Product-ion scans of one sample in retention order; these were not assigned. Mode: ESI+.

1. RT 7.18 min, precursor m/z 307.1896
peak 107.085 / 30
peak 109.065 / 64
peak 113.060 / 34
peak 123.080 / 119
peak 127.075 / 39
peak 145.101 / 36
peak 151.075 / 999
peak 189.127 / 283
peak 207.138 / 487
peak 213.127 / 49
peak 231.138 / 40
peak 233.117 / 47
peak 249.149 / 51
peak 251.128 / 39
peak 271.169 / 39
peak 289.180 / 121
peak 307.190 / 315

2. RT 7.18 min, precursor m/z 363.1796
peak 81.070 / 61
peak 105.070 / 51
peak 107.085 / 64
peak 119.085 / 56
peak 121.101 / 54
peak 133.101 / 64
peak 145.101 / 55
peak 157.101 / 49
peak 159.117 / 47
peak 163.112 / 52
peak 171.117 / 70
peak 173.097 / 46
peak 173.133 / 46
peak 211.149 / 49
peak 257.153 / 71
peak 271.132 / 48
peak 271.170 / 93
peak 281.153 / 54
peak 285.148 / 63
peak 299.163 / 161
peak 301.178 / 64
peak 303.158 / 47
peak 317.175 / 122
peak 327.159 / 120
peak 331.151 / 55
peak 345.169 / 233
peak 345.207 / 72
peak 363.178 / 999

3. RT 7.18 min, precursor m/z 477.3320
peak 95.086 / 46
peak 119.086 / 29
peak 121.101 / 32
peak 149.096 / 30
peak 165.092 / 50
peak 411.301 / 72
peak 423.301 / 157
peak 429.312 / 97
peak 441.312 / 201
peak 459.322 / 768
peak 477.333 / 999

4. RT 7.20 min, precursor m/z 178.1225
peak 91.054 / 115
peak 119.049 / 427
peak 178.123 / 999

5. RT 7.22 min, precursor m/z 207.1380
peak 81.070 / 103
peak 93.070 / 187
peak 99.044 / 186
peak 105.070 / 208
peak 107.085 / 354
peak 109.065 / 224
peak 109.101 / 652
peak 119.085 / 271
peak 121.101 / 326
peak 123.080 / 241
peak 123.117 / 196
peak 131.086 / 102
peak 133.101 / 148
peak 137.060 / 103
peak 137.096 / 102
peak 147.081 / 122
peak 147.117 / 618
peak 149.096 / 714
peak 149.133 / 98
peak 151.075 / 637
peak 161.096 / 117
peak 161.132 / 345
peak 165.114 / 134
peak 165.128 / 589
peak 171.117 / 116
peak 179.143 / 262
peak 189.127 / 613
peak 207.138 / 999

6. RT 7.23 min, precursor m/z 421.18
peak 81.070 / 374
peak 83.049 / 337
peak 85.065 / 616
peak 93.070 / 401
peak 107.085 / 383
peak 119.086 / 649
peak 123.081 / 715
peak 133.101 / 677
peak 145.101 / 335
peak 147.080 / 385
peak 151.112 / 322
peak 165.092 / 317
peak 173.133 / 325
peak 195.117 / 344
peak 213.128 / 327
peak 223.148 / 316
peak 229.123 / 330
peak 269.151 / 623
peak 297.183 / 708
peak 311.166 / 418
peak 315.160 / 325
peak 339.159 / 405
peak 339.196 / 368
peak 357.170 / 963
peak 385.162 / 570
peak 385.205 / 580
peak 403.172 / 845
peak 403.211 / 999

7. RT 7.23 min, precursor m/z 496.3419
peak 79.054 / 66
peak 81.034 / 135
peak 91.054 / 59
peak 93.070 / 138
peak 95.049 / 59
peak 95.086 / 53
peak 103.054 / 28
peak 105.070 / 88
peak 107.049 / 163
peak 107.086 / 175
peak 109.065 / 32
peak 109.101 / 32
peak 119.086 / 78
peak 121.065 / 102
peak 121.102 / 78
peak 123.081 / 54
peak 131.086 / 63
peak 133.101 / 96
peak 145.101 / 68
peak 151.076 / 28
peak 157.101 / 52
peak 159.117 / 59
peak 171.117 / 51
peak 270.186 / 65
peak 447.344 / 38
peak 461.218 / 80
peak 478.331 / 200
peak 496.343 / 999

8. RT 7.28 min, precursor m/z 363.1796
peak 107.085 / 65
peak 109.065 / 74
peak 109.101 / 62
peak 121.101 / 81
peak 123.080 / 69
peak 133.101 / 74
peak 135.117 / 67
peak 149.024 / 69
peak 157.101 / 98
peak 159.117 / 63
peak 161.097 / 62
peak 171.117 / 91
peak 173.132 / 65
peak 197.133 / 67
peak 211.148 / 96
peak 243.138 / 69
peak 253.158 / 63
peak 257.152 / 76
peak 271.169 / 92
peak 281.153 / 119
peak 285.148 / 89
peak 299.163 / 203
peak 317.174 / 171
peak 327.159 / 159
peak 331.153 / 67
peak 345.169 / 299
peak 345.207 / 86
peak 363.178 / 999

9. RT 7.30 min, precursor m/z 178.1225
peak 79.054 / 29
peak 91.054 / 108
peak 105.034 / 32
peak 119.049 / 366
peak 122.060 / 338
peak 178.123 / 999

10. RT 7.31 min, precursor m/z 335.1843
peak 93.070 / 95
peak 95.085 / 153
peak 107.085 / 150
peak 109.101 / 96
peak 119.085 / 112
peak 121.101 / 105
peak 145.101 / 97
peak 147.117 / 116
peak 157.101 / 109
peak 159.117 / 134
peak 171.116 / 120
peak 173.096 / 99
peak 173.132 / 144
peak 183.117 / 130
peak 185.132 / 129
peak 187.111 / 103
peak 201.127 / 111
peak 215.106 / 94
peak 229.122 / 108
peak 229.158 / 112
peak 243.138 / 102
peak 271.132 / 112
peak 271.168 / 195
peak 289.179 / 133
peak 299.163 / 142
peak 317.137 / 108
peak 317.174 / 301
peak 335.183 / 999

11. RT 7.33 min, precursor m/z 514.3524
peak 79.054 / 81
peak 81.034 / 212
peak 81.070 / 54
peak 91.054 / 87
peak 93.070 / 115
peak 95.049 / 184
peak 95.086 / 64
peak 105.070 / 102
peak 107.049 / 132
peak 107.086 / 127
peak 119.086 / 85
peak 121.065 / 105
peak 121.101 / 42
peak 129.070 / 39
peak 131.086 / 48
peak 133.065 / 46
peak 133.101 / 61
peak 135.081 / 46
peak 143.085 / 52
peak 145.101 / 64
peak 147.080 / 80
peak 157.101 / 44
peak 159.117 / 52
peak 210.149 / 57
peak 270.186 / 38
peak 478.333 / 107
peak 496.342 / 999
peak 514.354 / 573

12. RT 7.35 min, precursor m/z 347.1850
peak 107.086 / 105
peak 119.085 / 65
peak 121.101 / 83
peak 123.080 / 58
peak 133.101 / 62
peak 143.086 / 64
peak 145.101 / 64
peak 157.101 / 57
peak 159.117 / 90
peak 161.096 / 68
peak 171.117 / 87
peak 183.116 / 54
peak 185.132 / 73
peak 187.112 / 61
peak 241.124 / 53
peak 241.159 / 64
peak 255.174 / 59
peak 269.154 / 65
peak 283.169 / 150
peak 287.163 / 72
peak 301.145 / 47
peak 301.179 / 139
peak 311.163 / 113
peak 311.199 / 57
peak 329.137 / 88
peak 329.174 / 282
peak 329.211 / 62
peak 347.184 / 999

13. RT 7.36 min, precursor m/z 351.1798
peak 81.070 / 142
peak 95.085 / 159
peak 107.085 / 264
peak 109.065 / 161
peak 109.101 / 393
peak 113.096 / 410
peak 119.086 / 172
peak 121.101 / 162
peak 133.101 / 150
peak 135.080 / 184
peak 143.086 / 144
peak 159.117 / 156
peak 161.133 / 191
peak 171.117 / 146
peak 173.133 / 168
peak 199.148 / 175
peak 205.123 / 178
peak 227.144 / 165
peak 259.169 / 235
peak 269.154 / 149
peak 287.164 / 426
peak 287.200 / 209
peak 305.174 / 284
peak 315.158 / 288
peak 319.151 / 175
peak 333.169 / 396
peak 333.206 / 255
peak 351.178 / 999

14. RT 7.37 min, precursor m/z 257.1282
peak 169.088 / 22
peak 184.076 / 19
peak 184.112 / 81
peak 197.083 / 62
peak 200.094 / 110
peak 201.103 / 38
peak 201.139 / 79
peak 211.086 / 30
peak 212.107 / 202
peak 213.066 / 56
peak 213.101 / 31
peak 214.107 / 54
peak 224.095 / 25
peak 227.082 / 58
peak 228.089 / 393
peak 229.098 / 327
peak 229.133 / 571
peak 239.118 / 62
peak 240.102 / 60
peak 241.097 / 81
peak 242.105 / 536
peak 257.128 / 999

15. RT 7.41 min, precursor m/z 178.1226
peak 91.054 / 119
peak 119.049 / 388
peak 122.060 / 16
peak 161.096 / 13
peak 178.123 / 999

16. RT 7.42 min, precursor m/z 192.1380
peak 91.054 / 26
peak 100.076 / 143
peak 119.049 / 704
peak 128.019 / 33
peak 192.138 / 999

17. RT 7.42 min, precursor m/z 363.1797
peak 81.070 / 83
peak 84.081 / 47
peak 95.086 / 93
peak 107.086 / 82
peak 109.101 / 117
peak 133.101 / 86
peak 149.024 / 118
peak 157.101 / 84
peak 171.117 / 125
peak 173.133 / 77
peak 197.132 / 108
peak 199.111 / 49
peak 211.148 / 90
peak 229.122 / 75
peak 253.159 / 76
peak 257.154 / 74
peak 271.169 / 153
peak 281.154 / 82
peak 285.147 / 84
peak 299.164 / 233
peak 299.197 / 58
peak 317.175 / 179
peak 327.159 / 125
peak 327.192 / 55
peak 331.152 / 47
peak 345.169 / 276
peak 345.206 / 130
peak 363.178 / 999

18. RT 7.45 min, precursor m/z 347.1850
peak 81.070 / 60
peak 95.086 / 59
peak 105.070 / 58
peak 107.086 / 87
peak 109.101 / 55
peak 119.085 / 56
peak 121.101 / 66
peak 131.086 / 64
peak 133.101 / 68
peak 145.101 / 74
peak 157.101 / 78
peak 159.117 / 71
peak 171.117 / 79
peak 173.132 / 69
peak 185.133 / 53
peak 211.148 / 59
peak 213.128 / 64
peak 227.143 / 60
peak 255.174 / 54
peak 273.185 / 77
peak 283.169 / 86
peak 287.165 / 54
peak 301.180 / 103
peak 311.164 / 87
peak 329.136 / 54
peak 329.174 / 209
peak 329.211 / 83
peak 347.184 / 999

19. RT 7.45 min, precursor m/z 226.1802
peak 79.054 / 46
peak 81.070 / 216
peak 83.086 / 207
peak 93.070 / 86
peak 95.086 / 192
peak 97.065 / 57
peak 97.101 / 136
peak 100.076 / 45
peak 107.086 / 157
peak 109.101 / 47
peak 110.096 / 43
peak 111.080 / 59
peak 114.091 / 50
peak 121.101 / 158
peak 123.117 / 27
peak 124.112 / 69
peak 125.096 / 32
peak 131.086 / 38
peak 135.117 / 38
peak 138.128 / 51
peak 163.148 / 316
peak 173.133 / 87
peak 180.175 / 693
peak 181.159 / 107
peak 190.159 / 36
peak 198.185 / 100
peak 208.170 / 103
peak 226.180 / 999

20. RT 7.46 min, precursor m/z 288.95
peak 81.070 / 53
peak 90.977 / 125
peak 95.085 / 44
peak 98.984 / 657
peak 109.101 / 39
peak 121.101 / 43
peak 125.000 / 462
peak 133.101 / 41
peak 157.101 / 47
peak 159.117 / 38
peak 160.977 / 194
peak 162.973 / 376
peak 166.098 / 48
peak 173.132 / 39
peak 180.175 / 84
peak 183.117 / 41
peak 188.989 / 52
peak 220.935 / 60
peak 224.966 / 381
peak 226.180 / 999
peak 226.963 / 183
peak 229.159 / 48
peak 243.137 / 48
peak 243.174 / 38
peak 244.190 / 67
peak 248.162 / 79
peak 271.132 / 43
peak 271.168 / 79

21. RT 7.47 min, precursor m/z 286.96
peak 93.070 / 34
peak 98.984 / 999
peak 125.000 / 768
peak 160.977 / 683
peak 162.974 / 330
peak 186.992 / 112
peak 188.989 / 34
peak 222.969 / 300
peak 224.966 / 593
peak 241.159 / 41
peak 269.153 / 39
peak 286.958 / 527

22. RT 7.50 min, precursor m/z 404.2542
peak 107.085 / 6
peak 111.044 / 6
peak 132.066 / 8
peak 145.101 / 6
peak 163.112 / 16
peak 180.138 / 14
peak 181.122 / 24
peak 189.127 / 6
peak 206.154 / 100
peak 230.166 / 25
peak 248.175 / 20
peak 300.205 / 6
peak 301.215 / 7
peak 342.254 / 41
peak 360.265 / 183
peak 363.178 / 14
peak 386.243 / 28
peak 404.254 / 999

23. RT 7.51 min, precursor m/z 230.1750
peak 81.070 / 36
peak 93.070 / 52
peak 95.086 / 43
peak 97.065 / 50
peak 107.086 / 46
peak 135.117 / 293
peak 152.144 / 131
peak 153.127 / 204
peak 163.112 / 58
peak 170.154 / 50
peak 180.138 / 55
peak 198.149 / 999

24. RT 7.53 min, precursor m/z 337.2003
peak 81.070 / 53
peak 93.070 / 56
peak 95.085 / 67
peak 97.029 / 126
peak 107.085 / 67
peak 119.085 / 53
peak 121.101 / 60
peak 133.101 / 67
peak 145.101 / 75
peak 147.117 / 65
peak 151.076 / 163
peak 157.101 / 60
peak 159.117 / 75
peak 173.132 / 58
peak 189.128 / 88
peak 207.139 / 78
peak 217.122 / 53
peak 227.143 / 53
peak 235.133 / 376
peak 263.126 / 83
peak 273.148 / 64
peak 273.184 / 64
peak 291.159 / 55
peak 301.179 / 88
peak 305.172 / 80
peak 319.152 / 110
peak 319.189 / 94
peak 337.199 / 999

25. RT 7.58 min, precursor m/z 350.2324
peak 85.029 / 999
peak 161.133 / 528
peak 291.159 / 144
peak 315.158 / 33
peak 333.168 / 38
peak 350.234 / 778

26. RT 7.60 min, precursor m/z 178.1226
peak 91.054 / 125
peak 94.065 / 17
peak 119.049 / 421
peak 178.123 / 999

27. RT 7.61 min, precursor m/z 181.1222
peak 79.054 / 124
peak 93.070 / 216
peak 105.070 / 217
peak 107.086 / 999
peak 121.101 / 934
peak 123.080 / 51
peak 125.060 / 33
peak 131.086 / 52
peak 135.117 / 47
peak 137.054 / 40
peak 140.068 / 116
peak 149.096 / 475
peak 163.112 / 57
peak 181.122 / 158

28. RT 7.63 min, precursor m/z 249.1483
peak 83.086 / 67
peak 95.049 / 999
peak 105.070 / 47
peak 107.085 / 63
peak 111.080 / 137
peak 119.086 / 70
peak 133.101 / 48
peak 145.101 / 75
peak 147.117 / 56
peak 153.091 / 83
peak 161.096 / 85
peak 165.091 / 59
peak 185.133 / 57
peak 189.127 / 82
peak 203.106 / 65
peak 203.143 / 71
peak 207.138 / 110
peak 231.138 / 77
peak 249.148 / 381

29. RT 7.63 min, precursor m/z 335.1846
peak 81.070 / 174
peak 93.070 / 233
peak 95.086 / 228
peak 107.086 / 241
peak 109.101 / 243
peak 119.086 / 137
peak 121.101 / 310
peak 133.101 / 112
peak 135.117 / 125
peak 145.101 / 145
peak 147.117 / 138
peak 149.096 / 124
peak 157.101 / 115
peak 159.117 / 140
peak 171.117 / 134
peak 173.133 / 149
peak 177.164 / 280
peak 185.133 / 114
peak 257.154 / 130
peak 261.147 / 167
peak 271.170 / 266
peak 289.180 / 161
peak 299.164 / 129
peak 299.199 / 134
peak 303.155 / 190
peak 317.174 / 360
peak 317.211 / 198
peak 335.183 / 999

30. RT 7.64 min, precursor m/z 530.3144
peak 107.086 / 31
peak 121.101 / 66
peak 133.101 / 30
peak 138.022 / 135
peak 147.117 / 75
peak 156.033 / 781
peak 161.132 / 78
peak 175.148 / 73
peak 201.164 / 128
peak 215.179 / 105
peak 238.075 / 100
peak 321.258 / 86
peak 339.268 / 181
peak 494.294 / 999
peak 530.314 / 183

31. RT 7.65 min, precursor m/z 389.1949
peak 81.070 / 27
peak 83.049 / 28
peak 93.070 / 30
peak 95.086 / 26
peak 109.065 / 41
peak 119.085 / 37
peak 121.101 / 27
peak 131.086 / 28
peak 145.100 / 37
peak 157.101 / 37
peak 159.117 / 28
peak 185.132 / 32
peak 199.112 / 29
peak 201.128 / 27
peak 227.107 / 26
peak 283.166 / 26
peak 297.148 / 27
peak 307.169 / 40
peak 311.164 / 77
peak 325.179 / 106
peak 329.174 / 33
peak 343.191 / 76
peak 353.174 / 39
peak 357.168 / 35
peak 357.206 / 32
peak 371.187 / 187
peak 371.223 / 40
peak 389.194 / 999

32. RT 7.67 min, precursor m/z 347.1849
peak 81.070 / 63
peak 93.070 / 70
peak 107.086 / 36
peak 109.065 / 33
peak 109.101 / 42
peak 119.086 / 63
peak 131.086 / 37
peak 145.101 / 81
peak 157.101 / 90
peak 159.117 / 101
peak 161.096 / 36
peak 171.117 / 71
peak 175.112 / 35
peak 183.117 / 64
peak 185.132 / 36
peak 199.112 / 39
peak 213.127 / 70
peak 241.159 / 63
peak 255.176 / 33
peak 269.154 / 37
peak 273.184 / 71
peak 283.169 / 121
peak 287.165 / 34
peak 301.179 / 151
peak 311.163 / 87
peak 329.174 / 193
peak 329.210 / 63
peak 347.183 / 999

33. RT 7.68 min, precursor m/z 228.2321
peak 81.070 / 357
peak 83.086 / 60
peak 84.960 / 20
peak 85.101 / 270
peak 95.086 / 404
peak 107.085 / 13
peak 109.101 / 65
peak 123.116 / 18
peak 128.951 / 23
peak 137.132 / 55
peak 155.143 / 199
peak 159.008 / 19
peak 163.940 / 79
peak 163.965 / 17
peak 175.149 / 15
peak 181.950 / 54
peak 186.956 / 23
peak 187.002 / 13
peak 187.986 / 13
peak 210.150 / 44
peak 210.222 / 194
peak 228.232 / 999

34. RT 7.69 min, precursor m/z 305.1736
peak 81.070 / 92
peak 93.070 / 45
peak 95.086 / 93
peak 105.070 / 72
peak 107.085 / 77
peak 109.101 / 119
peak 119.086 / 116
peak 121.101 / 78
peak 133.101 / 95
peak 145.101 / 100
peak 147.117 / 86
peak 157.102 / 92
peak 159.117 / 139
peak 171.117 / 83
peak 173.132 / 83
peak 185.132 / 114
peak 199.148 / 82
peak 203.143 / 46
peak 213.163 / 45
peak 227.143 / 48
peak 231.138 / 74
peak 241.159 / 83
peak 245.153 / 106
peak 259.169 / 141
peak 269.154 / 88
peak 287.163 / 359
peak 287.200 / 86
peak 305.172 / 999

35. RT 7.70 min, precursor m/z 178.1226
peak 91.054 / 115
peak 119.049 / 414
peak 178.123 / 999

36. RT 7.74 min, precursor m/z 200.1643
peak 79.054 / 57
peak 81.070 / 999
peak 83.086 / 63
peak 85.065 / 555
peak 88.968 / 37
peak 91.054 / 94
peak 93.070 / 35
peak 95.086 / 945
peak 97.065 / 64
peak 99.080 / 97
peak 105.070 / 123
peak 107.085 / 73
peak 107.950 / 33
peak 119.086 / 145
peak 121.101 / 127
peak 123.117 / 188
peak 128.951 / 282
peak 135.945 / 94
peak 137.133 / 101
peak 146.961 / 125
peak 147.117 / 658
peak 158.962 / 93
peak 159.157 / 43
peak 165.127 / 460
peak 183.138 / 253
peak 200.164 / 107

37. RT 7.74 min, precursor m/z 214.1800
peak 79.054 / 40
peak 81.070 / 357
peak 84.081 / 37
peak 91.054 / 62
peak 95.086 / 182
peak 97.065 / 37
peak 100.076 / 29
peak 105.070 / 148
peak 107.086 / 28
peak 119.085 / 166
peak 121.101 / 152
peak 123.117 / 53
peak 145.043 / 34
peak 147.117 / 323
peak 164.143 / 59
peak 165.127 / 117
peak 178.881 / 26
peak 182.154 / 211
peak 197.154 / 121
peak 214.180 / 999

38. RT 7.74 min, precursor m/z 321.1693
peak 81.070 / 63
peak 93.070 / 113
peak 95.085 / 117
peak 107.085 / 143
peak 109.065 / 112
peak 119.086 / 110
peak 121.101 / 141
peak 133.101 / 144
peak 145.101 / 123
peak 147.117 / 64
peak 157.101 / 127
peak 159.117 / 103
peak 161.096 / 64
peak 171.117 / 124
peak 173.133 / 123
peak 187.112 / 64
peak 197.133 / 118
peak 201.127 / 67
peak 215.143 / 175
peak 243.138 / 66
peak 257.154 / 179
peak 261.147 / 111
peak 275.164 / 171
peak 285.186 / 122
peak 289.104 / 111
peak 303.158 / 308
peak 303.192 / 105
peak 321.167 / 999

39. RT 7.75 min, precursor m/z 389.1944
peak 93.070 / 43
peak 107.086 / 37
peak 109.065 / 33
peak 109.101 / 47
peak 119.086 / 27
peak 123.081 / 33
peak 123.117 / 27
peak 133.101 / 27
peak 135.081 / 36
peak 145.101 / 35
peak 147.117 / 30
peak 157.101 / 41
peak 159.118 / 31
peak 171.117 / 40
peak 183.117 / 27
peak 191.107 / 33
peak 229.122 / 30
peak 255.138 / 27
peak 287.139 / 36
peak 297.187 / 28
peak 315.130 / 28
peak 325.180 / 30
peak 329.177 / 33
peak 343.190 / 44
peak 353.174 / 84
peak 371.184 / 83
peak 371.223 / 67
peak 389.193 / 999

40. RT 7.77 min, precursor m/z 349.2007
peak 81.070 / 123
peak 95.086 / 106
peak 107.086 / 122
peak 109.101 / 94
peak 119.085 / 150
peak 133.101 / 119
peak 143.085 / 97
peak 147.117 / 56
peak 153.091 / 89
peak 157.101 / 135
peak 159.117 / 105
peak 171.117 / 102
peak 201.127 / 56
peak 205.122 / 85
peak 215.108 / 76
peak 257.153 / 91
peak 271.168 / 141
peak 275.128 / 115
peak 285.148 / 108
peak 285.184 / 203
peak 287.163 / 57
peak 295.169 / 95
peak 303.195 / 114
peak 313.179 / 250
peak 317.136 / 92
peak 331.153 / 107
peak 331.190 / 481
peak 349.199 / 999

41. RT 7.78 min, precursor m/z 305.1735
peak 81.070 / 60
peak 85.065 / 76
peak 93.070 / 61
peak 95.086 / 68
peak 105.070 / 60
peak 107.085 / 56
peak 109.101 / 80
peak 119.085 / 58
peak 133.101 / 82
peak 135.080 / 60
peak 145.101 / 77
peak 157.101 / 61
peak 159.117 / 69
peak 161.096 / 58
peak 163.075 / 61
peak 171.117 / 59
peak 173.132 / 59
peak 185.132 / 88
peak 203.143 / 64
peak 227.143 / 64
peak 231.138 / 57
peak 245.153 / 100
peak 259.144 / 47
peak 259.169 / 92
peak 269.153 / 88
peak 287.164 / 195
peak 287.199 / 87
peak 305.172 / 999

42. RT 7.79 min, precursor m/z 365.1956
peak 81.070 / 131
peak 95.049 / 131
peak 95.085 / 85
peak 109.065 / 87
peak 113.060 / 81
peak 119.086 / 143
peak 131.086 / 87
peak 143.085 / 158
peak 145.101 / 80
peak 157.101 / 164
peak 159.117 / 142
peak 161.096 / 86
peak 199.112 / 133
peak 203.106 / 88
peak 217.123 / 86
peak 241.159 / 153
peak 245.116 / 80
peak 255.173 / 142
peak 259.169 / 81
peak 269.153 / 180
peak 273.184 / 194
peak 283.168 / 249
peak 287.163 / 140
peak 301.180 / 236
peak 329.174 / 302
peak 329.210 / 96
peak 347.185 / 329
peak 365.193 / 999

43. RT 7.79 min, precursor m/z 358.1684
peak 80.050 / 136
peak 81.070 / 188
peak 86.990 / 71
peak 91.054 / 62
peak 93.070 / 72
peak 94.065 / 72
peak 95.085 / 166
peak 109.101 / 39
peak 111.026 / 87
peak 112.022 / 222
peak 119.086 / 93
peak 126.037 / 193
peak 138.037 / 438
peak 151.058 / 90
peak 152.053 / 191
peak 158.027 / 303
peak 161.133 / 38
peak 172.043 / 108
peak 178.159 / 171
peak 184.043 / 171
peak 193.105 / 60
peak 198.058 / 234
peak 210.131 / 183
peak 236.147 / 506
peak 282.152 / 999
peak 317.138 / 57
peak 341.142 / 40
peak 358.167 / 258

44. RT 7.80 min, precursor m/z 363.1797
peak 81.070 / 60
peak 93.070 / 65
peak 95.086 / 113
peak 107.086 / 124
peak 109.101 / 126
peak 119.086 / 129
peak 149.023 / 145
peak 149.096 / 66
peak 159.117 / 69
peak 171.117 / 96
peak 173.097 / 65
peak 173.132 / 105
peak 187.112 / 125
peak 197.133 / 103
peak 199.112 / 60
peak 211.149 / 60
peak 239.142 / 60
peak 271.169 / 130
peak 281.153 / 67
peak 299.165 / 228
peak 303.160 / 63
peak 317.174 / 191
peak 327.159 / 170
peak 327.195 / 102
peak 331.149 / 63
peak 345.169 / 354
peak 345.206 / 128
peak 363.177 / 999

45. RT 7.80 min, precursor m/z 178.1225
peak 88.022 / 15
peak 91.054 / 128
peak 119.049 / 398
peak 178.123 / 999

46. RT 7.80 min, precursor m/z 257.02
peak 86.060 / 798
peak 172.956 / 999
peak 230.014 / 366

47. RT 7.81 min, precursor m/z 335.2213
peak 93.070 / 202
peak 95.086 / 332
peak 105.070 / 202
peak 107.085 / 257
peak 109.101 / 209
peak 119.086 / 324
peak 121.101 / 275
peak 133.101 / 198
peak 135.117 / 191
peak 159.117 / 299
peak 161.096 / 193
peak 171.117 / 318
peak 173.133 / 350
peak 185.132 / 238
peak 187.112 / 208
peak 197.132 / 219
peak 205.123 / 341
peak 219.137 / 324
peak 243.138 / 491
peak 243.175 / 212
peak 271.169 / 293
peak 289.179 / 516
peak 299.164 / 305
peak 299.200 / 675
peak 305.211 / 423
peak 317.174 / 483
peak 317.211 / 999
peak 335.221 / 728

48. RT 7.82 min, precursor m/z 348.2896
peak 79.054 / 20
peak 81.070 / 16
peak 84.081 / 22
peak 85.089 / 58
peak 91.054 / 47
peak 93.070 / 24
peak 95.085 / 15
peak 98.096 / 119
peak 105.070 / 25
peak 107.086 / 22
peak 110.096 / 17
peak 117.070 / 14
peak 119.086 / 22
peak 124.112 / 26
peak 131.085 / 17
peak 138.127 / 11
peak 145.101 / 11
peak 166.159 / 22
peak 199.193 / 13
peak 318.279 / 52
peak 330.279 / 256
peak 331.154 / 15
peak 348.290 / 999

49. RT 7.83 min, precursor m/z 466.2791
peak 84.045 / 87
peak 102.055 / 155
peak 124.076 / 64
peak 142.086 / 67
peak 222.149 / 34
peak 234.149 / 90
peak 448.269 / 999
peak 466.281 / 673

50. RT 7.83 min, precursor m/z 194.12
peak 100.076 / 38
peak 101.079 / 58
peak 119.049 / 219
peak 120.053 / 999
peak 121.055 / 979
peak 135.044 / 110
peak 194.119 / 200

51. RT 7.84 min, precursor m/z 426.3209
peak 95.086 / 58
peak 105.070 / 35
peak 107.085 / 54
peak 109.101 / 47
peak 119.086 / 32
peak 121.101 / 65
peak 123.080 / 47
peak 133.101 / 37
peak 137.096 / 125
peak 159.081 / 44
peak 170.118 / 48
peak 175.832 / 35
peak 187.075 / 41
peak 205.086 / 36
peak 213.128 / 56
peak 345.170 / 62
peak 345.207 / 48
peak 348.289 / 61
peak 363.180 / 39
peak 366.298 / 41
peak 373.161 / 48
peak 373.202 / 48
peak 381.192 / 34
peak 385.159 / 51
peak 391.171 / 74
peak 391.216 / 54
peak 409.186 / 51
peak 426.321 / 999

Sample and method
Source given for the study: environmental samples
Acquired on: Q Exactive
Extract: PPL solid phase extraction
Setting: coral reef
Material: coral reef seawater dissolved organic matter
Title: Coral Reef DOM - HRAMP
Tags: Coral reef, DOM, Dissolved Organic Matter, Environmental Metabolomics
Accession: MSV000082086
